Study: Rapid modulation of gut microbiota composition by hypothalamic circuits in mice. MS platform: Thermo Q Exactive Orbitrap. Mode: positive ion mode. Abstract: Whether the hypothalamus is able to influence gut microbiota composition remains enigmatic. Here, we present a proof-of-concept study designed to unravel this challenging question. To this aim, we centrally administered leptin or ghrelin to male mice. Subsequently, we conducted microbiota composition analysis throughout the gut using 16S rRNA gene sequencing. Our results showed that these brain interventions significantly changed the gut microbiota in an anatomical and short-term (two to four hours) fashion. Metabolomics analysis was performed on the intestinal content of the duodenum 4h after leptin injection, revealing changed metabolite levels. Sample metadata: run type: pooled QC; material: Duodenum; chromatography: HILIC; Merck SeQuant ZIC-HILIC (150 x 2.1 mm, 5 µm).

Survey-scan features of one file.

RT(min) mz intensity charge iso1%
6.96 179.118 5.2e5 - -
6.96 880.591 1.4e5 1 44
6.96 131.081 9.6e4 - -
6.96 158.118 7.6e4 - -
6.96 200.103 3.7e4 - -
6.96 156.102 3.3e4 - -
6.96 142.098 2.5e4 - -
7.02 137.046 6.4e5 - -
7.02 170.081 6.3e5 - -
7.02 372.237 4.7e5 - -
7.02 443.322 2.8e5 - -
7.02 475.291 1.0e5 - -
7.02 227.175 6.1e4 - -
7.02 256.263 5.8e4 - -
7.02 496.272 5.3e4 - -
7.07 88.076 1.0e6 1 5
7.07 74.060 6.9e5 - -
7.07 72.081 4.9e5 - -
7.07 392.254 3.3e5 - -
7.07 86.060 3.1e5 - -
7.07 358.258 2.7e5 - -
7.07 547.305 2.7e5 - -
7.07 316.212 2.4e5 - -
7.07 154.061 1.8e5 - -
7.07 244.154 1.5e5 - -
7.07 99.092 1.5e5 - -
7.07 192.159 1.1e5 - -
7.07 810.584 8.3e4 - -
7.07 489.307 8.0e4 - -
7.07 310.146 7.9e4 - -
7.07 228.196 7.3e4 - -
7.07 369.351 6.3e4 - -
7.07 414.234 6.1e4 - -
7.07 156.065 4.8e4 - -
7.07 82.065 3.8e4 - -
7.07 85.078 3.3e4 - -
7.12 219.113 9.3e5 - -
7.12 104.071 6.1e5 - -
7.12 79.029 5.2e5 - -
7.12 132.077 5.2e5 - -
7.12 155.089 4.8e5 - -
7.12 100.112 4.5e5 - -
7.12 785.580 4.2e5 - -
7.12 549.320 3.9e5 1 30
7.12 360.274 2.8e5 - -
7.12 172.133 7.1e4 - -
7.12 166.072 5.5e4 - -
7.12 425.337 5.5e4 - -
7.12 206.048 4.9e4 - -
7.12 167.056 4.4e4 - -
7.12 259.092 3.9e4 - -
7.12 97.063 3.7e4 - -
7.12 183.113 3.6e4 - -
7.12 224.128 3.2e4 - -
7.12 156.113 3.2e4 - -
7.12 158.081 3.1e4 - -
7.12 302.207 3.1e4 - -
7.18 102.066 9.8e5 - -
7.18 174.124 5.2e5 - -
7.18 455.322 1.7e5 - -
7.18 167.118 1.2e5 - -
7.18 83.051 7.2e4 - -
7.18 115.050 5.7e4 - -
7.18 132.065 5.6e4 - -
7.18 71.049 3.0e4 - -
7.23 88.076 1.0e6 1 5
7.23 346.222 5.3e5 - -
7.23 108.068 5.3e5 - -
7.23 67.042 3.6e5 - -
7.23 358.222 3.2e5 - -
7.23 85.028 1.1e5 - -
7.23 87.092 9.1e4 - -
7.23 152.050 4.9e4 - -
7.23 200.164 4.1e4 - -
7.23 157.170 3.7e4 - -
7.23 208.133 2.9e4 - -
7.29 83.058 9.6e5 - -
7.29 130.123 9.2e5 1 8
7.29 350.101 6.7e5 - -
7.29 812.543 6.6e5 1 45
7.29 514.160 6.0e5 - -
7.29 836.543 5.9e5 1 53
7.29 88.039 5.9e5 - -
7.29 376.225 5.3e5 1 22
7.29 130.050 4.6e5 - -
7.29 144.102 4.4e5 - -
7.29 83.080 4.3e5 - -
7.29 70.065 3.5e5 - -
7.29 60.081 3.2e5 - -
7.29 146.092 3.0e5 - -
7.29 429.307 1.6e5 - -
7.29 202.144 1.6e5 - -
7.29 186.149 1.3e5 - -
7.29 153.102 6.9e4 - -
7.29 185.128 6.8e4 - -
7.29 174.112 6.7e4 - -
7.29 199.180 6.6e4 - -
7.29 105.074 5.2e4 - -
7.29 110.522 3.9e4 - -
7.29 326.305 3.4e4 - -
